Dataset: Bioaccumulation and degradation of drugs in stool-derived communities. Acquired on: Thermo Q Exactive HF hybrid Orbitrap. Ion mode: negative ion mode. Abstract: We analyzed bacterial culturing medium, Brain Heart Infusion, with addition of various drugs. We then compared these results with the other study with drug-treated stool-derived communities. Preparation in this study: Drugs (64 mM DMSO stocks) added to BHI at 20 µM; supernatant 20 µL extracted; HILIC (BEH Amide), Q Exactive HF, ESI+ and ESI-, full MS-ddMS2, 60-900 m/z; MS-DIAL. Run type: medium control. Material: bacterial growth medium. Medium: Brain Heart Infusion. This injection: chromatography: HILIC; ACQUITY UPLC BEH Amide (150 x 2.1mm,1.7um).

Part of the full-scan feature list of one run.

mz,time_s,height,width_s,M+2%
139.051,150,6.4e5,2,-
272.053,150,3.3e5,2,-
308.982,150,3.2e5,2,-
257.819,150,2.8e5,2,-
319.067,150,2.6e5,2,-
255.822,150,2.5e5,2,-
171.910,150,2.4e5,5,-
247.031,150,2.0e5,2,-
235.003,150,1.1e5,5,-
146.922,150,1.1e5,5,-
194.905,150,9.5e5,2,-
217.030,150,5.7e5,2,-
256.059,150,5.5e5,2,-
213.880,150,5.2e5,2,-
192.029,150,3.9e5,2,-
235.039,150,3.8e5,2,-
185.056,150,3.6e5,2,-
276.095,150,3.0e5,5,-
88.040,150,2.7e5,1,-
188.941,150,2.3e5,2,-
335.891,150,2.2e5,2,-
215.877,150,2.1e5,2,-
142.981,150,1.9e5,8,-
160.841,150,1.8e5,2,-
299.919,150,1.6e5,3,-
162.838,150,1.6e5,2,-
138.022,150,1.6e5,2,-
134.865,150,1.3e5,3,-
277.044,150,1.2e5,2,-
240.871,150,1.0e5,1,-
342.903,150,1.0e5,2,-
293.049,150,9.7e5,3,-
156.052,150,8.5e5,2,-
144.077,150,5.5e5,2,-
161.045,150,4.3e5,7,-
96.019,150,3.4e5,3,-
300.040,150,3.3e5,2,-
258.916,150,2.7e5,2,-
98.971,150,2.6e5,3,-
258.075,150,2.5e5,1,-
172.957,150,2.5e5,2,-
201.038,150,2.3e5,2,-
102.956,150,2.0e5,5,-
94.994,150,1.9e5,10,-
270.046,150,1.5e5,2,-
184.916,150,1.4e5,2,-
147.029,150,1.1e5,2,-
144.977,150,1.0e5,2,-
179.056,151,1.1e6,2,-
187.022,151,7.1e5,2,-
394.891,151,6.4e5,1,-
266.088,151,5.2e5,2,-
225.061,151,4.6e5,2,-
202.058,151,1.5e5,3,-
129.975,151,1.5e5,2,-
255.010,151,1.5e5,2,-
220.082,151,1.4e5,1,-
322.997,151,1.3e5,2,-
622.892,152,4.2e5,3,-
725.376,152,2.2e5,2,-
759.369,152,2.0e5,3,-
827.357,152,1.7e5,2,-
657.388,152,1.1e5,3,-
792.861,152,1.4e6,3,-
860.849,152,8.9e5,3,-
758.867,152,8.6e5,3,-
690.880,152,8.4e5,3,-
826.855,152,5.6e5,3,-
894.843,152,3.3e5,2,-
691.382,152,2.9e5,2,-
793.363,152,2.7e5,2,-
861.351,152,1.3e5,2,-
895.344,152,9.4e4,2,-
124.007,153,1.2e6,1,-
132.923,153,1.1e6,2,-
133.923,153,1.4e5,3,-
112.648,153,1.1e5,4,-
531.932,154,2.3e5,3,-
667.908,154,1.6e5,3,-
735.896,154,1.1e5,3,-
626.908,154,1.0e5,2,-
331.998,154,1.3e5,3,-
264.010,154,1.2e5,3,-
231.048,154,1.0e5,3,-
528.941,154,9.7e4,3,-
191.994,155,9.2e5,3,-
163.061,155,5.9e5,3,-
196.022,155,5.1e5,3,-
113.008,155,5.0e5,2,-
327.970,155,3.4e5,3,-
187.022,155,3.4e5,3,-
395.957,155,2.9e5,3,-
266.088,155,2.5e5,3,-
463.945,155,2.2e5,3,-
599.920,155,2.0e5,3,-
206.103,155,1.8e5,3,-
171.077,155,1.7e5,2,-
173.056,155,1.6e5,3,-
187.072,155,9.7e4,3,-
217.033,155,1.3e6,3,-
225.061,155,1.0e6,3,-
235.008,155,9.1e5,3,-
324.978,155,4.8e5,3,-
331.125,155,4.6e5,2,-
129.936,155,4.3e5,11,-
306.087,155,3.4e5,2,-
161.045,155,3.1e5,3,-
301.114,155,3.0e5,2,-
302.996,155,2.7e5,3,-
259.982,155,2.6e5,3,-
71.013,155,1.8e5,3,-
310.115,155,1.8e5,2,-
144.066,155,1.6e5,5,-
174.926,155,1.5e5,5,-
256.990,155,1.5e5,3,-
168.018,155,1.5e5,3,-
438.971,155,1.5e5,3,-
392.966,155,1.4e5,3,-
460.953,155,1.2e5,3,-
300.040,155,1.2e5,2,-
158.045,155,1.1e5,3,-
420.995,155,1.1e5,3,-
273.146,155,1.1e5,2,-
146.045,155,1.0e5,3,-
399.985,155,1.0e5,3,-
173.926,156,1.4e6,5,-
295.065,156,1.4e6,3,-
68.995,156,9.9e5,2,-
209.066,156,4.2e5,3,-
335.050,156,3.9e5,2,-
101.024,156,3.4e5,4,-
113.024,156,3.4e5,3,-
143.034,156,1.4e5,3,-
357.031,156,1.1e5,2,-
260.024,156,6.4e5,3,-
239.077,156,5.4e5,2,-
285.021,156,3.6e5,3,-
253.093,156,3.0e5,2,-
217.048,156,2.5e5,2,-
329.109,156,2.4e5,2,-
211.082,156,2.3e5,2,-
282.005,156,2.2e5,2,-
98.938,156,2.0e5,6,-
155.991,156,1.8e5,2,-
355.090,156,1.8e5,2,-
394.891,156,1.5e5,2,-
129.975,156,1.5e5,3,-
88.003,156,1.4e5,4,-
353.008,156,1.4e5,4,-
151.006,156,1.3e5,5,-
105.018,156,1.2e5,4,-
284.078,156,1.2e5,3,-
321.080,156,1.1e5,3,-
212.017,156,9.9e4,3,-
201.957,156,9.6e4,5,-
219.045,156,9.5e4,2,-
132.029,157,9.8e5,3,-
367.086,157,7.8e5,2,-
323.060,157,6.1e5,2,-
231.968,157,4.2e5,3,-
165.005,157,3.4e5,2,-
200.017,157,2.4e5,2,-
275.054,157,2.1e5,2,-
359.120,157,2.0e5,2,-
207.038,157,2.0e5,2,-
215.033,157,2.0e5,2,-
166.013,157,1.9e5,2,-
234.023,157,1.6e5,2,-
114.019,157,1.4e5,5,-
126.019,157,1.4e5,6,-
403.146,157,1.4e5,1,-
245.043,157,1.2e5,2,-
197.963,157,1.1e5,3,-
343.067,157,1.1e5,2,-
266.946,157,1.0e5,2,-
268.005,157,9.9e4,2,-
258.916,157,9.6e4,4,-
353.070,157,7.5e5,2,-
307.065,157,6.8e5,3,-
389.130,157,5.8e5,2,-
139.051,157,3.3e5,2,-
317.109,157,2.6e5,2,-
289.070,157,1.6e5,2,-
286.057,157,1.3e5,2,-
326.904,157,1.1e5,4,-
325.040,157,1.1e5,2,-
277.054,157,1.1e5,3,-
152.995,157,1.0e5,2,-
271.005,157,1.4e6,2,-
220.007,157,1.1e6,3,-
375.115,157,1.0e6,2,-
345.104,157,5.3e5,2,-
461.152,157,2.9e5,3,-
259.013,157,1.9e5,3,-
290.050,157,1.9e5,2,-
338.993,157,1.8e5,3,-
118.923,157,1.8e5,4,-
439.107,157,1.6e5,2,-
406.980,157,1.2e5,3,-
303.058,158,4.3e5,3,-
81.045,158,3.7e5,2,-
338.050,158,3.3e5,2,-
125.035,158,2.8e5,2,-
332.980,158,2.3e5,2,-
192.988,158,1.8e5,3,-
274.948,158,1.7e5,3,-
218.952,158,1.7e5,3,-
132.867,158,1.3e5,3,-
302.942,158,1.3e5,2,-
406.037,158,1.1e5,2,-
271.067,158,1.2e6,3,-
349.995,158,6.2e5,2,-
256.050,158,5.9e5,2,-
406.099,158,5.8e5,2,-
234.955,158,4.5e5,3,-
428.081,158,2.3e5,2,-
349.075,158,2.2e5,2,-
333.985,158,1.8e5,2,-
344.979,158,1.2e5,2,-
183.015,158,9.6e4,4,-
161.026,158,9.4e4,2,-
369.988,158,9.3e4,2,-
324.073,159,6.2e5,2,-
249.023,159,4.5e5,3,-
299.919,159,3.1e5,3,-
384.055,159,1.7e5,2,-
279.053,159,1.3e5,2,-
259.130,159,1.2e5,2,-
460.110,159,1.2e5,2,-
172.954,159,1.2e5,2,-
256.094,159,1.1e5,2,-
302.050,159,9.7e4,3,-
392.060,159,9.2e4,2,-
229.952,159,5.0e5,3,-
275.958,159,4.1e5,3,-
199.969,159,3.5e5,2,-
285.083,159,2.4e5,3,-
206.049,159,1.3e5,2,-
239.029,159,1.2e5,2,-
193.071,159,1.1e5,2,-
337.076,159,1.3e6,2,-
68.995,159,1.1e6,11,-
187.108,159,9.0e5,2,-
319.067,159,6.2e5,3,-
171.041,159,6.2e5,2,-
215.115,159,5.5e5,2,-
209.066,159,5.1e5,2,-
144.030,159,4.5e5,3,-
450.126,159,2.1e5,2,-
130.061,159,2.0e5,2,-
217.119,159,1.8e5,2,-
263.039,159,1.5e5,3,-
419.141,159,1.4e5,1,-
314.089,159,1.3e5,2,-
351.091,159,9.8e4,2,-
272.071,159,9.5e4,2,-
173.009,160,8.9e5,5,-
329.109,160,7.1e5,3,-
261.979,160,6.8e5,3,-
261.029,160,5.9e5,2,-
169.061,160,5.5e5,3,-
129.019,160,3.6e5,8,-
264.034,160,2.5e5,3,-
88.039,160,2.4e5,2,-
378.011,160,1.4e5,2,-
394.021,160,1.4e5,2,-
111.008,160,1.0e5,3,-
231.997,160,1.0e5,5,-
333.964,160,9.5e4,3,-
196.072,160,7.6e5,2,-
319.984,160,6.5e5,3,-
154.965,160,6.0e5,2,-
303.084,160,5.8e5,2,-
133.013,160,4.9e5,7,-
111.019,160,4.9e5,3,-
323.079,160,4.3e5,3,-
437.141,160,3.4e5,2,-
324.094,160,3.1e5,2,-
318.974,160,3.0e5,3,-
163.024,160,2.9e5,3,-
376.136,160,2.3e5,2,-
242.052,160,2.2e5,3,-
217.013,160,2.1e5,3,-
174.088,160,2.0e5,2,-
449.089,160,1.9e5,2,-
237.015,160,1.8e5,4,-
236.989,160,1.8e5,2,-
389.130,160,1.7e5,3,-
100.003,160,1.4e5,11,-
322.083,160,1.2e5,2,-
123.008,160,1.1e5,12,-
341.966,160,1.1e5,2,-
72.992,160,1.0e5,22,-
91.018,160,1.0e5,10,-
491.162,161,5.0e5,3,-
131.034,161,4.6e5,3,-
89.779,161,4.2e5,3,-
366.109,161,4.2e5,3,-
89.781,161,4.0e5,3,-
583.148,161,2.8e5,1,-
198.970,161,2.7e5,3,-
202.035,161,2.3e5,3,-
397.076,161,2.3e5,2,-
347.085,161,2.2e5,3,-
91.058,161,2.1e5,3,-
85.028,161,1.9e5,3,-
422.037,161,1.9e5,2,-
245.078,161,1.6e5,2,-
311.061,161,1.6e5,3,-
401.074,161,1.5e5,2,-
90.987,161,1.2e5,14,-
276.987,161,1.1e5,3,-
73.262,161,9.8e4,2,-
309.065,161,9.7e4,3,-
73.263,161,9.3e4,3,-
202.997,161,4.4e5,4,-
221.006,161,1.8e5,3,-
281.088,161,1.7e5,3,-
255.062,161,1.5e5,2,-
302.559,161,1.3e5,5,-
211.028,161,1.1e5,5,-
318.092,162,4.7e5,2,-
505.178,162,3.4e5,3,-
178.384,162,2.3e5,3,-
179.731,162,2.2e5,3,-
296.110,162,1.7e5,2,-
168.030,162,1.2e5,5,-
131.071,162,1.0e5,33,-
393.102,162,1.0e6,3,-
74.024,162,1.0e6,3,-
87.008,162,4.0e5,60,-
184.033,162,3.6e5,3,-
308.110,162,2.8e5,1,-
330.092,162,2.5e5,2,-
92.779,162,2.4e5,3,-
92.781,162,2.1e5,3,-
255.082,162,1.8e5,2,-
289.068,162,1.6e5,3,-
379.106,162,4.1e5,3,-
173.093,162,2.0e5,3,-
127.050,162,1.9e5,3,-
434.037,162,1.0e5,4,-
95.781,162,9.9e4,3,-
94.980,163,7.3e5,1,-
405.102,163,6.7e5,3,-
111.008,163,2.9e5,3,-
517.178,163,2.3e5,2,-
95.780,163,1.2e5,3,-
127.000,163,1.1e5,2,-
191.800,163,9.4e4,2,-
357.104,163,1.1e6,5,-
448.032,163,1.1e6,3,-
259.044,163,6.5e5,3,-
503.162,163,4.1e5,2,-
279.072,163,3.6e5,2,-
365.135,163,3.1e5,3,-
185.006,163,3.0e5,3,-
347.063,163,2.8e5,2,-
140.966,163,2.0e5,2,-
332.097,163,1.8e5,2,-
320.097,163,1.3e5,3,-
190.315,163,9.6e4,2,-
249.015,163,9.6e4,2,-
273.979,164,8.9e5,7,-
290.982,164,6.6e5,4,-
186.038,164,3.4e5,3,-
159.077,164,2.5e5,2,-
302.136,164,1.7e5,3,-
349.075,164,1.4e5,3,-
265.057,164,1.3e5,2,-
406.021,164,1.0e5,3,-
331.984,164,9.4e5,4,-
245.114,164,5.0e5,3,-
254.052,164,3.7e5,3,-
459.174,164,3.4e5,2,-
392.006,164,3.3e5,4,-
447.174,164,2.5e5,2,-
276.034,164,2.3e5,2,-
327.031,164,2.3e5,3,-
367.035,164,2.0e5,3,-
259.013,164,1.8e5,3,-
359.085,164,1.2e5,3,-
335.098,164,1.1e5,2,-
425.092,164,1.0e5,2,-
147.029,164,1.2e6,11,-
193.035,164,9.1e5,2,-
347.110,164,8.1e5,3,-
219.955,164,4.5e5,2,-
191.066,164,4.1e5,4,-
61.987,164,3.5e5,10,-
188.941,164,3.3e5,4,-
335.110,164,3.2e5,2,-
191.064,164,3.0e5,5,-
321.083,164,3.0e5,2,-
119.034,164,2.5e5,14,-
236.077,164,2.4e5,2,-
186.933,164,2.0e5,6,-
192.033,164,1.7e5,3,-
185.056,164,1.6e5,2,-
185.947,164,1.5e5,4,-
